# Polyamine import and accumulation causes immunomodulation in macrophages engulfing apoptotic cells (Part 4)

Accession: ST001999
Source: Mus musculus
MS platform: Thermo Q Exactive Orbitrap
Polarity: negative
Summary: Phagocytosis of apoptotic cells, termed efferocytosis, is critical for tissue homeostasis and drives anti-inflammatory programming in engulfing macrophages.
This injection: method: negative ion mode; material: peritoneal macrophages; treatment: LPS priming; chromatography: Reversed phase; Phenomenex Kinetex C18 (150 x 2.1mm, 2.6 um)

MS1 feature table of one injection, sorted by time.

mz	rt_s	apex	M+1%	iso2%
123.044	113	1.4e4	-	-
148.039	113	1.4e4	-	-
159.938	113	1.3e4	-	-
291.200	113	1.3e4	-	-
139.039	113	1.3e4	-	-
151.014	113	1.2e4	-	-
100.022	113	1.2e4	-	-
283.104	113	1.3e5	9	-
223.118	113	1.3e5	10	-
379.156	113	1.1e5	-	-
237.098	113	8.3e4	-	-
208.104	113	6.0e4	-	-
93.033	113	5.3e4	-	-
187.061	113	4.9e4	-	-
113.023	113	4.8e4	-	-
215.164	113	3.9e4	-	-
279.163	113	3.9e4	-	-
99.007	113	3.7e4	-	-
393.158	113	3.7e4	-	-
223.124	113	3.5e4	-	-
127.896	113	2.0e4	-	-
295.086	113	1.6e4	-	-
138.018	113	1.4e5	-	-
309.174	113	1.1e5	-	-
268.191	113	2.4e4	-	-
251.112	113	2.2e4	-	-
305.032	113	1.3e4	-	-
199.133	114	1.3e5	11	-
115.919	114	1.1e5	-	-
222.120	114	1.1e5	-	-
337.184	114	4.2e4	-	-
497.167	114	2.1e4	-	-
205.106	114	2.1e4	-	-
407.174	114	1.3e4	-	-
393.171	114	8.3e4	-	-
353.199	114	7.1e4	18	-
209.102	114	5.7e4	-	-
183.010	114	5.6e4	-	-
277.144	114	4.1e4	-	-
588.330	114	2.6e4	-	-
169.086	114	2.3e4	-	-
419.151	114	2.2e4	-	-
150.001	114	1.7e4	-	-
239.095	114	1.7e4	-	-
135.970	114	1.5e4	-	-
149.060	114	1.4e4	-	-
833.609	114	1.1e4	-	-
144.922	115	4.8e4	-	-
160.934	115	4.0e4	-	-
155.106	115	1.4e4	-	-
819.595	115	3.5e4	-	-
482.254	115	2.9e4	55	-
144.040	115	2.3e4	-	-
854.590	115	2.1e4	-	-
582.377	115	1.9e4	-	-
403.252	115	1.8e4	-	-
238.088	115	1.5e4	-	-
391.289	115	1.4e4	-	-
306.200	115	1.1e4	-	-
252.103	116	4.6e4	-	-
568.361	116	3.7e4	34	-
831.594	116	3.0e4	79	-
778.560	116	2.1e4	-	-
99.924	116	1.5e4	-	-
219.088	116	1.2e4	-	-
73.011	116	8.7e3	-	-
805.579	116	5.5e4	33	-
337.205	116	4.7e4	-	-
407.187	116	4.1e4	-	-
307.195	116	3.8e4	-	-
599.320	116	3.3e4	-	-
844.607	116	2.8e4	-	-
276.181	116	2.8e4	-	-
919.458	116	1.7e4	67	-
185.154	116	1.1e4	-	-
358.124	116	8.5e3	-	-
369.021	116	4.2e4	-	-
125.899	116	2.4e4	-	-
389.274	116	2.1e4	-	-
371.138	116	1.7e4	-	-
235.100	116	1.1e4	-	-
473.282	117	7.6e4	-	-
818.591	117	6.7e4	-	-
153.991	117	4.3e4	-	-
353.216	117	3.2e4	-	-
838.560	117	2.3e4	-	-
436.283	117	2.3e4	-	-
152.034	117	2.1e4	-	-
377.290	117	2.0e4	-	-
383.036	117	1.7e4	-	-
212.978	117	1.1e4	-	-
855.594	117	9.6e3	-	-
868.606	117	9.6e3	-	-
453.270	117	1.3e5	28	-
114.933	117	1.2e5	-	-
804.576	117	1.2e5	-	-
467.286	117	9.3e4	28	-
365.164	117	9.3e4	24	12
564.330	117	8.5e4	26	-
118.925	117	7.3e4	-	-
236.105	117	6.9e4	-	-
305.197	117	6.8e4	-	-
270.207	117	6.1e4	-	-
309.170	117	5.6e4	-	-
830.591	117	5.4e4	-	-
429.180	117	5.3e4	29	-
221.154	117	5.0e4	-	-
578.346	117	4.6e4	-	-
407.280	117	4.4e4	-	-
411.169	117	3.8e4	30	-
357.122	117	3.5e4	-	-
321.210	117	2.9e4	-	-
845.610	117	1.8e4	62	-
810.528	117	1.4e4	-	-
221.103	117	1.3e4	-	-
524.299	117	1.2e4	-	-
812.544	117	1.2e4	-	-
403.288	117	1.2e4	-	-
489.146	117	1.0e4	-	-
149.034	117	9.2e3	-	-
779.563	117	8.6e3	-	-
820.598	118	1.1e4	-	-
197.013	118	8.0e3	-	-
489.277	119	5.1e4	32	-
297.047	119	1.8e4	-	-
294.982	119	1.6e4	-	-
790.551	119	2.5e4	-	-
443.195	119	1.9e4	-	-
760.513	119	1.7e4	42	-
383.174	119	1.4e4	-	-
839.563	119	1.1e4	-	-
125.899	119	9.7e3	-	-
87.618	119	6.4e3	-	-
403.324	119	5.5e3	-	-
405.267	120	4.6e4	21	-
229.180	120	1.4e4	-	-
404.233	120	1.4e4	-	-
211.094	120	3.9e4	-	-
213.149	120	3.8e4	-	-
473.402	120	3.6e4	-	-
425.185	120	1.6e4	-	-
237.149	120	1.5e4	-	-
885.549	120	9.4e3	-	-
811.531	120	5.8e3	-	-
365.218	120	1.1e5	20	-
786.529	120	1.5e4	39	-
271.191	120	1.1e4	-	-
110.036	120	4.4e3	-	-
223.028	121	6.6e4	-	-
241.056	121	3.9e4	-	-
240.058	121	3.8e4	-	-
285.065	121	1.3e4	-	-
167.056	121	5.5e3	-	-
160.955	122	1.2e4	-	-
162.953	122	1.0e4	-	-
239.128	123	3.1e4	-	-
227.165	123	6.8e4	-	-
179.093	123	1.1e4	-	-
313.238	123	8.5e3	-	-
242.104	123	7.6e3	-	-
121.028	124	3.4e4	-	-
207.138	124	1.5e4	-	-
176.082	124	1.4e4	-	-
191.107	124	1.1e4	-	-
107.060	124	8.8e3	-	-
147.055	124	8.2e3	-	-
160.087	124	8.1e3	-	-
215.093	124	6.7e3	-	-
245.115	124	6.6e3	-	-
234.099	124	5.2e3	-	-
153.077	124	4.9e3	-	-
867.517	124	1.9e4	-	-
199.098	124	1.0e4	-	-
170.071	124	9.5e3	-	-
148.087	124	9.2e3	-	-
226.109	124	8.4e3	-	-
269.115	124	7.5e3	-	-
190.109	124	7.5e3	-	-
240.089	124	6.3e3	-	-
174.085	124	6.1e3	-	-
246.099	124	5.4e3	-	-
282.111	124	5.4e3	-	-
244.083	124	5.4e3	-	-
206.104	124	4.8e3	-	-
211.133	125	1.1e4	-	-
163.098	125	7.6e3	-	-
207.088	125	7.5e3	-	-
268.131	125	6.1e3	-	-
213.078	125	5.4e3	-	-
162.085	125	4.1e3	-	-
843.518	126	1.3e4	-	-
169.122	126	6.1e3	-	-
147.074	126	5.5e3	-	-
206.068	127	5.3e3	-	-
343.171	127	5.0e3	-	-
869.533	128	8.9e3	-	-
103.002	128	4.5e3	-	-
161.099	129	6.7e3	-	-
214.092	129	6.6e3	-	-
171.138	130	6.0e4	-	-
194.097	130	1.0e4	-	-
142.025	130	1.7e4	-	-
78.917	130	9.1e3	-	-
80.915	131	7.6e3	-	-
98.011	131	8.6e4	-	-
271.228	131	1.1e4	-	-
148.001	131	6.1e3	-	-
270.111	131	5.9e3	-	-
70.011	132	7.5e3	-	-
114.029	132	6.8e3	-	-
269.212	132	8.5e3	-	-
168.999	132	1.2e4	-	-
81.003	132	9.6e3	-	-
343.170	132	7.3e3	-	-
137.022	133	1.2e4	-	-
160.025	133	7.5e3	-	-
119.007	133	7.4e3	-	-
100.022	133	1.2e4	-	-
133.027	133	1.2e4	-	-
253.120	133	9.4e3	-	-
76.002	133	9.1e3	-	-
101.982	134	4.3e4	-	-
116.923	134	2.9e4	-	-
233.154	134	2.4e4	-	-
305.126	134	2.3e4	-	-
165.985	134	2.3e4	-	-
239.068	134	1.7e4	-	-
267.111	134	1.6e4	-	-
139.025	134	1.6e4	-	-
209.057	134	1.6e4	-	-
291.111	134	1.4e4	-	-
280.131	134	1.4e4	-	-
125.993	134	1.4e4	-	-
197.082	134	1.3e4	-	-
244.083	134	1.3e4	-	-
224.068	134	1.2e4	-	-
174.030	134	1.2e4	-	-
192.052	134	1.1e4	-	-
214.084	134	1.1e4	-	-
162.049	134	1.1e4	-	-
220.083	134	1.0e4	-	-
109.050	134	1.0e4	-	-
147.055	134	9.7e3	-	-
242.115	134	9.6e3	-	-
246.099	134	9.5e3	-	-
153.040	134	9.3e3	-	-
195.067	134	8.3e3	-	-
165.040	134	5.7e4	-	-
103.016	134	2.9e4	-	-
123.006	134	2.3e4	-	-
185.154	134	2.3e4	-	-
114.006	134	1.8e4	-	-
341.173	134	1.7e4	-	-
167.020	134	1.7e4	-	-
89.994	134	1.5e4	-	-
102.001	134	1.3e4	-	-
137.890	134	1.2e4	-	-
122.011	134	1.0e4	-	-
353.199	134	7.0e3	-	-
82.016	135	4.6e4	-	-
177.985	135	1.6e4	-	-
167.991	135	8.3e3	-	-
128.011	135	1.1e4	-	-
158.059	135	7.6e3	-	-
151.069	135	6.7e3	-	-
92.010	135	4.3e4	-	-
130.027	135	2.2e4	-	-
165.004	135	1.4e4	-	-
105.008	135	1.3e4	-	-
124.026	135	1.1e4	-	-
150.017	135	8.7e3	-	-
126.066	135	8.0e3	-	-
445.238	136	1.6e4	-	-
91.012	136	1.3e4	-	-
132.006	136	1.2e4	-	-
110.011	136	9.1e3	-	-
179.020	136	8.6e3	-	-
122.022	137	1.1e4	-	-
205.159	137	4.2e4	-	-
85.998	137	1.4e4	-	-
170.071	137	8.1e3	-	-
157.014	138	1.7e4	-	-
190.036	138	1.2e4	-	-
267.111	138	1.1e4	-	-
443.241	138	3.6e4	31	-
202.036	138	1.1e4	-	-
122.030	138	9.8e3	-	-
150.049	138	8.0e3	-	-
141.922	138	1.1e4	-	-
242.115	138	9.8e3	-	-
112.026	138	9.3e3	-	-
283.264	138	9.2e3	-	-
168.030	138	8.9e3	-	-
146.022	139	1.7e4	-	-
129.032	139	1.3e4	-	-
160.025	139	1.2e4	-	-
118.023	139	1.2e4	-	-
160.038	139	1.1e4	-	-
105.019	139	9.3e3	-	-
205.965	139	8.7e3	-	-
253.120	139	8.1e3	-	-
148.033	139	9.9e3	-	-
125.927	139	8.6e3	-	-
199.169	140	7.4e4	-	-
299.259	140	1.7e4	-	-
183.041	140	1.2e4	-	-
179.020	140	8.9e3	-	-
147.038	140	8.7e3	-	-
280.131	140	8.3e3	-	-
297.243	141	1.7e4	-	-
148.025	141	1.0e4	-	-
214.084	141	8.6e3	-	-
151.069	141	8.3e3	-	-
192.088	141	1.0e4	-	-
119.007	141	8.8e3	-	-
145.998	142	1.5e4	-	-
82.003	142	1.1e4	-	-
183.030	142	9.6e3	-	-
152.009	142	1.2e4	-	-
140.024	142	1.2e4	-	-
137.082	142	1.2e4	-	-
70.011	142	8.8e3	-	-
106.036	143	9.0e4	-	-
108.046	143	1.6e4	-	-
172.025	143	1.3e4	-	-
81.008	143	1.1e4	-	-
118.014	143	1.1e4	-	-
67.012	143	7.9e3	-	-
116.923	143	5.5e4	-	-
362.285	143	1.4e4	-	-
108.008	143	7.6e3	-	-
85.028	143	1.1e4	-	-
819.593	143	8.5e3	-	-
168.077	143	8.4e3	-	-
226.092	144	1.1e4	-	-
185.065	144	9.2e3	-	-
147.038	144	8.6e3	-	-
525.200	144	1.1e4	-	-
168.030	144	8.5e3	-	-
407.265	145	2.6e4	-	-
259.094	145	1.0e4	-	-
283.264	145	9.3e3	-	-
170.071	145	8.8e3	-	-
242.079	145	8.5e3	-	-
147.055	145	1.2e4	-	-
217.853	145	1.1e4	-	-
87.044	145	1.0e4	-	-
377.289	145	2.9e4	-	-
270.111	145	1.4e4	-	-
291.111	145	1.3e4	-	-
242.115	145	1.1e4	-	-
222.078	145	1.1e4	-	-
113.988	145	1.0e4	-	-
125.993	145	1.0e4	-	-
163.098	145	8.2e3	-	-
114.008	146	2.0e4	-	-
142.015	146	1.9e4	-	-
205.965	146	1.4e4	-	-
209.057	146	1.1e4	-	-
239.068	146	1.1e4	-	-
280.131	146	1.0e4	-	-
150.049	146	1.0e4	-	-
235.073	146	9.3e3	-	-
93.021	146	9.3e3	-	-
97.027	146	7.9e3	-	-
105.008	146	1.1e4	-	-
139.069	147	8.9e3	-	-
277.217	147	2.3e4	-	-
108.046	147	2.1e4	-	-
789.547	147	1.5e4	-	-
176.065	147	1.1e4	-	-
207.088	147	1.0e4	-	-
246.099	147	9.8e3	-	-
224.068	147	7.6e3	-	-
108.008	148	8.7e3	-	-
162.049	149	1.0e4	-	-
242.115	149	9.7e3	-	-
213.052	149	9.3e3	-	-
117.931	149	1.1e4	-	-
283.264	149	9.7e3	-	-
215.057	149	7.7e3	-	-
155.045	150	1.5e4	-	-
162.053	150	1.4e4	-	-
244.083	150	1.3e4	-	-
84.950	150	1.2e4	-	-
259.095	150	1.1e4	-	-
151.069	150	1.0e4	-	-
267.111	150	1.0e4	-	-
174.030	150	9.4e3	-	-
182.056	150	8.8e3	-	-
87.044	150	8.5e3	-	-
137.022	150	8.9e3	-	-
183.041	150	7.9e3	-	-
192.088	151	1.5e4	-	-
248.973	151	1.2e4	-	-
108.046	151	1.6e4	-	-
144.922	151	1.4e4	-	-
100.932	151	1.2e4	-	-
141.066	151	9.2e3	-	-
127.000	152	3.6e4	-	-
